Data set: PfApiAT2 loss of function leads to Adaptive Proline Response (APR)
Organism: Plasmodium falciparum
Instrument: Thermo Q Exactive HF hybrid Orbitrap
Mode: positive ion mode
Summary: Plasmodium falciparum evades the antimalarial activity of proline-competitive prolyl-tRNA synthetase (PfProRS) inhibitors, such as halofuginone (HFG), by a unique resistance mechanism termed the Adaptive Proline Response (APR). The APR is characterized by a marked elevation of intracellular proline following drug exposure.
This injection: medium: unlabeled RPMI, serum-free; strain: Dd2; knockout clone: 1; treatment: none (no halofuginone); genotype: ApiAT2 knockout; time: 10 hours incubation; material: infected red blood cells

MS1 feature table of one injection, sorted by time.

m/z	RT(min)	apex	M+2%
703.184	4.21	1.2e6	32
685.148	4.21	3.4e5	-
648.164	4.21	2.7e5	-
650.181	4.22	3.1e6	-
686.157	4.22	4.3e5	41
334.337	4.23	3.0e5	-
108.081	4.23	2.9e6	-
74.096	4.23	2.7e6	-
186.214	4.23	1.2e6	-
187.218	4.23	5.9e5	-
102.128	4.25	6.3e5	-
108.081	4.26	2.6e6	-
83.060	4.27	2.8e5	-
186.213	4.28	1.2e6	-
186.213	4.31	1.2e6	-
300.092	4.31	2.6e5	-
124.087	4.32	3.4e6	-
195.122	4.32	3.2e6	-
217.104	4.32	4.5e5	-
316.087	4.32	3.4e5	-
213.087	4.33	2.9e5	-
216.096	4.33	2.7e5	-
136.061	4.34	4.4e5	-
299.100	4.34	6.1e5	-
348.052	4.35	2.6e5	-
124.087	4.35	3.2e6	-
118.065	4.36	8.1e5	-
108.081	4.37	3.4e6	-
187.218	4.37	6.0e5	-
124.087	4.38	3.2e6	-
315.095	4.38	6.5e5	-
83.576	4.38	3.6e5	-
339.118	4.40	5.5e5	-
118.065	4.40	8.1e5	-
187.221	4.41	5.5e5	-
254.069	4.41	2.7e5	-
108.081	4.44	3.5e6	-
353.047	4.44	3.9e5	-
334.337	4.44	3.9e5	-
124.087	4.46	2.9e6	-
214.081	4.46	2.8e5	-
187.219	4.47	9.0e5	-
186.213	4.48	2.1e6	-
86.096	4.48	2.6e5	-
139.050	4.48	1.3e6	-
550.628	4.48	2.9e5	-
214.100	4.49	2.7e5	-
139.050	4.50	3.2e6	-
160.022	4.50	3.5e5	-
186.204	4.50	2.9e5	-
216.085	4.50	2.0e6	-
499.056	4.50	3.3e5	-
760.582	4.50	2.8e5	-
334.342	4.51	2.7e5	-
214.079	4.51	3.4e5	-
80.948	4.52	4.6e5	-
187.218	4.53	9.9e5	-
187.219	4.55	1.1e6	-
170.154	4.55	2.9e5	-
186.192	4.55	2.6e5	-
334.277	4.57	3.9e5	-
98.512	4.57	3.8e5	-
172.060	4.58	3.0e5	-
74.096	4.58	3.1e6	-
284.314	4.59	3.2e5	-
83.576	4.61	7.8e5	-
110.020	4.61	2.8e5	-
190.071	4.61	6.3e5	-
651.144	4.61	5.1e5	-
121.040	4.61	4.0e5	-
118.065	4.61	1.1e6	-
187.219	4.62	1.3e6	-
83.576	4.62	7.4e5	-
316.283	4.62	2.8e5	-
86.095	4.62	5.4e5	-
74.096	4.63	3.2e6	-
220.081	4.63	4.4e5	-
186.213	4.63	2.8e6	-
298.346	4.63	3.2e5	-
601.518	4.64	1.0e6	-
599.503	4.64	8.1e5	-
362.341	4.64	7.7e5	-
313.273	4.65	3.2e5	-
83.576	4.66	8.5e5	-
602.521	4.66	4.8e5	-
335.330	4.66	4.6e5	-
304.299	4.66	3.2e5	-
270.315	4.66	4.6e5	-
242.284	4.67	5.4e5	-
332.330	4.67	4.5e5	-
575.502	4.67	3.2e5	-
217.088	4.67	2.7e5	-
139.050	4.67	3.5e6	-
83.576	4.67	1.1e6	-
182.081	4.67	1.1e6	-
603.534	4.67	7.0e5	-
107.070	4.67	3.6e5	-
83.827	4.68	2.7e5	-
333.618	4.68	2.5e5	-
159.030	4.68	5.4e5	-
